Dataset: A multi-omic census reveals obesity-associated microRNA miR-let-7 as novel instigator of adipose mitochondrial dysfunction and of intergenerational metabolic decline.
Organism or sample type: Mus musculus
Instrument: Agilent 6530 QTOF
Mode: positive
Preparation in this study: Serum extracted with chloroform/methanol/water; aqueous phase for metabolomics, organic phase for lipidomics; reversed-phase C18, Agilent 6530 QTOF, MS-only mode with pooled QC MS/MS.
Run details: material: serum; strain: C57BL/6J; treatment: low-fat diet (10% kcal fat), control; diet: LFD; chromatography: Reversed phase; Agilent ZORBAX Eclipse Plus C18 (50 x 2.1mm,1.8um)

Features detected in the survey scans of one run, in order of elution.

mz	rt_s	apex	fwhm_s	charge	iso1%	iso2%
218.972	253	1.2e3	2	-	-	-
249.157	253	1.0e3	4	-	-	-
409.201	253	7.8e2	4	-	-	-
403.158	253	7.2e2	2	-	-	-
114.065	253	2.9e3	7	-	-	-
174.060	253	1.4e3	2	-	-	-
141.090	253	1.2e3	2	-	-	-
195.994	253	9.3e2	7	-	-	-
145.048	253	9.1e2	4	-	-	-
248.150	253	9.1e2	1	-	-	-
89.060	253	1.2e3	2	-	-	-
133.087	253	1.1e3	2	-	-	-
177.113	253	9.1e2	2	-	-	-
201.123	253	8.4e2	2	-	-	-
302.199	253	8.3e2	2	-	-	-
284.112	254	3.2e3	1	-	-	-
223.118	254	2.1e3	1	-	-	-
240.144	254	1.7e3	1	-	-	-
553.230	254	1.3e3	3	-	-	-
575.206	254	2.9e3	2	-	-	-
340.183	254	9.7e2	3	-	-	-
973.442	254	9.1e2	2	-	-	-
437.211	254	7.9e2	3	-	-	-
116.071	254	7.6e2	4	-	-	-
230.101	254	7.1e2	4	-	-	-
560.232	254	2.8e3	3	-	-	-
83.050	254	2.8e3	1	-	-	-
420.426	254	1.6e3	2	2	55	-
842.851	254	1.4e3	4	-	-	-
918.855	254	8.6e2	1	-	-	-
565.556	255	4.3e3	3	3	85	-
847.829	255	3.9e3	3	2	74	-
839.838	255	2.9e3	3	2	78	-
662.307	255	2.8e3	2	2	71	-
555.567	255	2.7e3	2	3	82	-
498.254	255	2.5e3	2	1	41	-
548.582	255	2.3e3	2	-	-	-
424.419	255	2.2e3	3	2	72	-
879.439	255	1.9e3	2	1	47	-
298.126	255	1.6e3	2	-	-	-
420.674	255	1.4e3	2	-	-	-
555.238	255	1.3e3	3	-	-	-
565.223	255	1.1e3	3	-	-	-
416.931	255	1.1e3	3	-	-	-
847.341	255	1.0e3	2	-	-	-
548.917	255	8.1e2	2	-	-	-
192.106	255	2.3e3	2	-	-	-
810.901	255	1.4e3	1	-	-	-
417.183	255	1.2e3	3	-	-	-
529.165	255	1.1e3	2	-	-	-
837.237	255	8.6e2	3	-	-	-
299.139	255	8.3e2	4	-	-	-
634.340	255	3.1e3	2	1	36	-
621.228	255	2.0e3	2	-	-	-
156.100	255	1.1e3	3	-	-	-
656.327	255	9.1e2	2	-	-	-
547.309	256	2.9e3	2	-	-	-
837.731	256	1.6e3	3	-	-	-
718.324	256	1.3e3	2	1	51	-
834.246	256	1.2e3	3	-	-	-
549.172	256	9.7e2	2	-	-	-
103.038	256	8.6e2	3	-	-	-
504.266	256	7.5e2	1	-	-	-
174.108	256	7.4e2	2	-	-	-
830.246	256	4.0e3	3	2	83	-
748.401	256	1.6e3	2	-	-	-
377.143	256	1.3e3	2	-	-	-
740.358	256	9.5e2	2	-	-	-
569.285	256	8.9e2	2	-	-	-
473.269	256	8.3e2	2	-	-	-
730.872	256	8.0e2	2	-	-	-
103.041	256	7.7e2	2	-	-	-
748.891	256	7.2e2	2	-	-	-
76.040	256	4.3e3	2	-	-	-
599.120	256	9.2e2	2	-	-	-
741.364	256	7.7e2	2	-	-	-
997.189	256	7.6e2	1	-	-	-
824.745	256	7.6e2	2	2	125	-
549.500	256	7.5e2	2	-	-	-
342.180	257	3.0e3	3	-	-	-
284.148	257	1.8e3	3	-	-	-
262.165	257	1.8e3	2	-	-	-
597.782	257	1.4e3	2	2	51	-
841.735	257	8.3e2	4	-	-	-
312.166	257	2.4e3	3	-	-	-
311.168	257	1.6e3	2	-	-	-
735.772	257	1.4e3	2	2	79	-
295.139	257	1.3e3	3	-	-	-
838.445	257	3.0e3	2	-	-	-
781.337	257	1.3e3	2	-	-	-
263.184	257	1.1e3	3	-	-	-
90.508	257	1.1e3	11	-	-	-
619.235	257	1.9e3	2	-	-	-
597.265	257	1.5e3	2	-	-	-
144.080	258	3.7e3	2	-	-	-
419.727	258	3.4e3	2	2	47	-
595.072	258	3.0e3	2	-	-	-
792.758	258	1.9e3	2	3	135	-
110.011	258	1.2e3	3	-	-	-
595.564	258	1.0e3	3	-	-	-
188.073	258	7.5e2	2	-	-	-
399.167	258	3.6e3	1	-	-	-
114.080	258	2.3e3	3	-	-	-
594.819	258	2.0e3	2	2	117	-
110.015	258	9.3e2	3	-	-	-
182.985	258	3.7e3	31	-	-	-
155.071	258	1.3e3	3	-	-	-
273.085	258	1.3e3	3	-	-	-
195.993	258	9.0e2	5	-	-	-
415.145	258	8.8e2	1	-	-	-
652.795	259	2.9e3	2	2	72	-
232.118	259	1.3e3	2	-	-	-
411.189	259	1.2e3	2	-	-	-
325.146	259	3.2e3	3	2	32	-
158.962	259	1.9e3	11	-	-	-
223.988	259	9.1e2	2	-	-	-
671.261	259	8.9e2	2	-	-	-
297.124	259	7.1e2	1	-	-	-
133.088	259	9.9e2	3	-	-	-
548.280	259	8.8e2	2	-	-	-
125.986	260	3.1e3	31	-	-	-
219.043	260	1.6e3	2	-	-	-
179.126	260	1.3e3	1	-	-	-
340.176	260	9.6e2	1	-	-	-
245.135	260	8.1e2	4	-	-	-
172.955	260	7.7e2	3	-	-	-
121.139	260	4.1e3	37	-	-	-
475.216	260	2.1e3	2	-	-	-
143.104	260	1.3e3	4	-	-	-
668.858	260	9.6e2	2	3	100	-
243.120	260	2.7e3	2	-	-	-
106.086	260	1.7e3	31	-	-	-
663.259	260	7.8e2	3	-	-	-
61.037	260	7.4e2	3	-	-	-
669.021	261	9.6e2	3	-	-	-
349.180	261	9.0e2	3	-	-	-
239.148	261	8.8e2	7	-	-	-
167.012	261	1.2e3	8	-	-	-
369.165	261	9.4e2	4	-	-	-
472.272	261	8.3e2	3	-	-	-
103.039	261	8.0e2	6	-	-	-
190.103	261	7.8e2	3	-	-	-
154.971	261	7.6e2	4	-	-	-
276.063	261	4.0e3	3	-	-	-
261.099	261	3.8e3	2	-	-	-
765.380	261	2.3e3	2	1	43	-
245.186	261	2.1e3	3	-	-	-
179.991	261	1.4e3	7	-	-	-
363.157	261	1.0e3	2	-	-	-
100.157	261	8.4e2	4	-	-	-
110.011	261	8.1e2	2	-	-	-
802.422	261	7.3e2	2	-	-	-
445.149	261	7.0e2	2	-	-	-
144.037	261	7.0e2	3	-	-	-
344.680	262	4.0e3	2	-	-	-
694.303	262	1.8e3	3	-	-	-
125.059	262	1.2e3	3	-	-	-
709.281	262	7.5e2	1	-	-	-
377.178	262	4.2e3	2	-	-	-
358.150	262	3.3e3	2	-	-	-
348.157	262	8.1e2	3	-	-	-
188.069	262	1.8e3	2	-	-	-
860.435	262	1.5e3	2	1	54	-
194.140	262	1.2e3	4	-	-	-
231.111	262	1.2e3	2	-	-	-
453.219	263	4.0e3	2	-	-	-
391.158	263	2.4e3	2	-	-	-
207.067	263	1.6e3	2	-	-	-
102.088	263	7.4e2	2	-	-	-
289.127	263	3.9e3	2	-	-	-
284.170	263	3.3e3	2	-	-	-
278.142	263	2.6e3	2	-	-	-
567.116	263	1.4e3	1	-	-	-
416.241	263	1.4e3	2	-	-	-
581.783	263	9.4e2	2	-	-	-
775.040	263	7.8e2	2	3	107	-
428.190	263	3.4e3	2	-	-	-
134.060	263	3.0e3	3	-	-	-
308.962	263	1.5e3	3	-	-	-
421.171	263	1.2e3	3	-	-	-
524.235	263	9.8e2	2	-	-	-
192.150	264	3.0e3	2	-	-	-
257.097	264	1.5e3	2	-	-	-
257.980	264	1.2e3	4	-	-	-
476.271	264	1.1e3	2	-	-	-
77.040	264	9.5e2	3	-	-	-
114.128	264	3.5e3	1	-	-	-
105.034	264	2.2e3	4	-	-	-
377.162	264	1.6e3	2	-	-	-
349.990	264	1.3e3	2	-	-	-
156.041	264	1.2e3	5	-	-	-
69.070	264	1.1e3	3	-	-	-
217.110	264	8.6e2	3	-	-	-
358.184	264	4.0e3	3	2	35	-
345.150	264	2.9e3	3	-	-	-
306.139	264	2.1e3	2	-	-	-
737.334	264	1.8e3	2	-	-	-
380.163	264	1.8e3	2	-	-	-
111.117	264	1.6e3	4	-	-	-
262.163	264	9.8e2	1	-	-	-
223.092	264	7.9e2	6	-	-	-
370.169	264	7.8e2	2	-	-	-
103.955	264	7.4e2	3	-	-	-
732.376	265	2.7e3	2	1	34	-
238.110	265	1.4e3	7	-	-	-
419.315	265	8.6e2	9	-	-	-
535.604	265	3.8e3	2	3	96	-
359.110	265	2.8e3	2	-	-	-
175.034	265	1.7e3	3	-	-	-
287.150	265	1.5e3	4	-	-	-
924.016	265	1.3e3	43	-	-	-
267.045	265	1.3e3	2	-	-	-
258.172	265	1.3e3	3	-	-	-
715.355	265	1.2e3	2	-	-	-
109.098	265	9.5e2	3	-	-	-
626.303	265	8.5e2	4	-	-	-
146.982	265	8.1e2	9	-	-	-
553.914	265	6.9e2	2	-	-	-
338.182	265	3.6e3	2	-	-	-
429.233	265	2.8e3	1	1	27	-
321.154	265	2.7e3	3	-	-	-
467.191	265	2.2e3	2	-	-	-
813.898	265	2.1e3	2	2	91	-
365.119	265	1.7e3	2	-	-	-
113.097	265	1.6e3	2	-	-	-
180.054	265	1.0e3	2	-	-	-
213.112	266	1.4e3	4	-	-	-
253.119	266	1.3e3	3	-	-	-
145.122	266	1.1e3	2	-	-	-
955.416	266	8.1e2	2	-	-	-
319.172	266	4.3e3	2	-	-	-
512.578	266	1.4e3	3	3	80	-
309.132	266	1.3e3	2	-	-	-
129.126	266	8.7e2	3	-	-	-
263.174	266	8.5e2	2	-	-	-
154.967	266	8.7e2	8	-	-	-
215.288	266	8.1e2	2	-	-	-
239.131	266	7.2e2	2	-	-	-
145.047	266	7.1e2	2	-	-	-
421.203	267	2.4e3	2	-	-	-
459.280	267	2.3e3	2	-	-	-
226.142	267	2.0e3	3	-	-	-
723.369	267	1.5e3	3	3	114	-
309.137	267	1.0e3	5	-	-	-
670.389	267	9.5e2	2	-	-	-
724.378	267	8.5e2	2	-	-	-
380.194	267	2.1e3	2	-	-	-
776.403	267	1.0e3	2	1	48	-
98.984	267	9.3e2	16	-	-	-
172.954	267	9.2e2	4	-	-	-
268.117	267	7.5e2	3	-	-	-
391.183	267	4.4e3	2	2	32	-
781.362	267	9.7e2	2	-	-	-
392.184	267	9.6e2	1	-	-	-
117.091	268	4.0e3	4	-	-	-
59.051	268	2.2e3	3	-	-	-
430.227	268	1.9e3	2	1	29	-
519.117	268	1.8e3	2	-	-	-
151.037	268	8.4e2	8	-	-	-
520.114	268	7.3e2	2	-	-	-
210.171	268	4.4e3	4	1	16	-
231.099	268	1.9e3	3	-	-	-
435.187	268	1.4e3	2	-	-	-
298.126	268	3.4e3	2	-	-	-
560.328	268	1.2e3	2	-	-	-
277.096	268	1.2e3	2	-	-	-
302.193	268	1.2e3	4	-	-	-
171.099	268	1.1e3	4	-	-	-
115.075	269	2.5e3	3	-	-	-
61.008	269	2.1e3	12	-	-	-
188.077	269	8.8e2	3	-	-	-
97.068	269	7.6e2	3	-	-	-
405.173	269	3.0e3	2	1	27	-
883.292	269	2.6e3	4	3	128	-
757.246	269	2.6e3	3	-	-	-
757.669	269	1.9e3	3	-	-	-
757.106	269	1.6e3	3	-	-	-
204.125	269	1.2e3	3	-	-	-
517.221	269	1.1e3	2	-	-	-
100.157	269	8.0e2	5	-	-	-
883.283	269	3.2e3	3	3	105	-
757.385	269	2.9e3	3	-	-	-
757.531	269	2.5e3	4	-	-	-
883.118	269	2.5e3	3	3	155	-
97.969	269	1.3e3	21	-	-	-
167.014	269	1.3e3	8	-	-	-
81.937	269	1.1e3	16	-	-	-
61.038	269	9.3e2	2	-	-	-
169.083	269	8.4e2	3	-	-	-
145.038	269	8.2e2	3	-	-	-
756.961	269	8.0e2	3	-	-	-
410.721	270	4.1e3	2	2	42	-
413.198	270	3.2e3	2	2	26	-
402.212	270	1.5e3	1	-	-	-
333.156	270	1.4e3	3	-	-	-
600.336	270	7.9e2	2	-	-	-
279.170	270	4.2e3	2	-	-	-
328.200	270	2.1e3	3	-	-	-
105.036	270	1.9e3	2	-	-	-
60.046	270	1.7e3	21	-	-	-
599.340	270	1.5e3	2	-	-	-
223.155	270	9.3e2	2	-	-	-
522.721	270	3.3e3	2	2	51	-
503.306	270	1.2e3	2	-	-	-
541.262	270	1.2e3	2	-	-	-
533.712	270	8.2e2	1	-	-	-
120.080	270	6.9e2	2	-	-	-
460.273	271	3.1e3	2	-	-	-
465.226	271	1.0e3	2	-	-	-
172.957	271	9.0e2	6	-	-	-
216.132	271	2.0e3	3	-	-	-
827.394	271	1.5e3	2	-	-	-
122.964	271	1.3e3	10	-	-	-
232.153	271	1.3e3	3	-	-	-
110.010	271	1.1e3	7	-	-	-
240.159	271	3.8e3	2	-	-	-
254.137	271	2.3e3	2	-	-	-
442.205	271	1.9e3	3	-	-	-
301.128	271	1.6e3	3	-	-	-
604.349	271	1.1e3	2	-	-	-
145.047	271	1.1e3	6	-	-	-
282.186	271	1.1e3	2	-	-	-
504.262	271	7.3e2	2	-	-	-
68.994	271	7.1e2	2	-	-	-
363.198	272	1.3e3	2	-	-	-
136.052	272	1.3e3	9	-	-	-
435.710	272	1.0e3	2	-	-	-
350.209	272	8.8e2	2	-	-	-
195.997	272	8.6e2	2	-	-	-
432.735	272	2.1e3	2	2	48	-
474.253	272	1.6e3	2	-	-	-
136.049	272	1.4e3	5	-	-	-
282.109	272	1.2e3	2	-	-	-
199.098	272	1.0e3	3	-	-	-
374.225	272	8.8e2	3	-	-	-
223.988	272	8.8e2	5	-	-	-
794.965	272	1.5e3	3	-	-	-
169.121	272	1.1e3	3	-	-	-
539.266	273	3.8e3	2	1	29	-
926.810	273	3.0e3	3	3	96	-
926.638	273	2.0e3	4	3	158	-
232.100	273	1.1e3	3	-	-	-
444.244	273	3.5e3	2	-	-	-
212.120	273	3.4e3	2	-	-	-
794.833	273	2.1e3	3	-	-	-
449.200	273	1.9e3	2	-	-	-
158.962	273	1.6e3	9	-	-	-
606.263	273	1.5e3	2	-	-	-
102.127	273	1.2e3	31	-	-	-
296.166	273	9.4e2	2	-	-	-
61.037	273	7.7e2	3	-	-	-
446.249	273	7.5e2	3	-	-	-
977.496	273	4.4e3	2	-	-	-
569.315	273	3.9e3	2	1	24	-
977.245	273	3.8e3	3	2	96	-
216.137	273	2.8e3	2	-	-	-
977.992	273	2.4e3	3	-	-	-
794.539	273	2.1e3	2	-	-	-
982.735	273	1.7e3	3	2	99	-
794.401	273	1.3e3	3	-	-	-
795.121	273	1.1e3	2	-	-	-
547.331	273	7.0e2	2	-	-	-
976.988	274	1.7e3	2	-	-	-
982.484	274	1.1e3	2	2	163	-
225.049	274	9.8e2	3	-	-	-
130.048	274	8.8e2	3	-	-	-
419.313	274	8.2e2	9	-	-	-
89.009	274	7.5e2	6	-	-	-
134.028	274	2.3e3	2	-	-	-
504.301	274	1.8e3	2	-	-	-
130.008	274	1.7e3	20	-	-	-
983.226	274	1.6e3	3	-	-	-
304.081	274	1.3e3	3	-	-	-
246.024	274	9.2e2	2	-	-	-
268.006	274	8.5e2	2	-	-	-
475.321	274	7.2e2	1	-	-	-
905.028	274	2.2e3	3	1	35	-
905.628	274	1.6e3	4	-	-	-
454.743	274	1.4e3	3	-	-	-
648.375	274	1.0e3	3	-	-	-
188.128	275	4.2e3	2	-	-	-
226.102	275	4.1e3	1	-	-	-
905.231	275	3.0e3	3	-	-	-
754.861	275	2.1e3	3	-	-	-
754.184	275	1.4e3	3	1	63	-
904.826	275	9.9e2	3	-	-	-
302.143	275	9.4e2	3	-	-	-
109.075	275	8.1e2	8	-	-	-
754.523	275	3.3e3	3	2	50	-
140.068	275	2.7e3	18	-	-	-
905.431	275	2.7e3	3	-	-	-
905.830	275	1.5e3	2	-	-	-
231.122	275	1.4e3	2	-	-	-
59.060	275	8.3e2	6	-	-	-
100.155	275	7.4e2	4	-	-	-
754.364	275	2.5e3	3	3	124	-
183.101	275	1.5e3	4	-	-	-
194.139	275	8.2e2	2	-	-	-
357.153	276	3.1e3	2	-	-	-
346.187	276	2.3e3	2	-	-	-
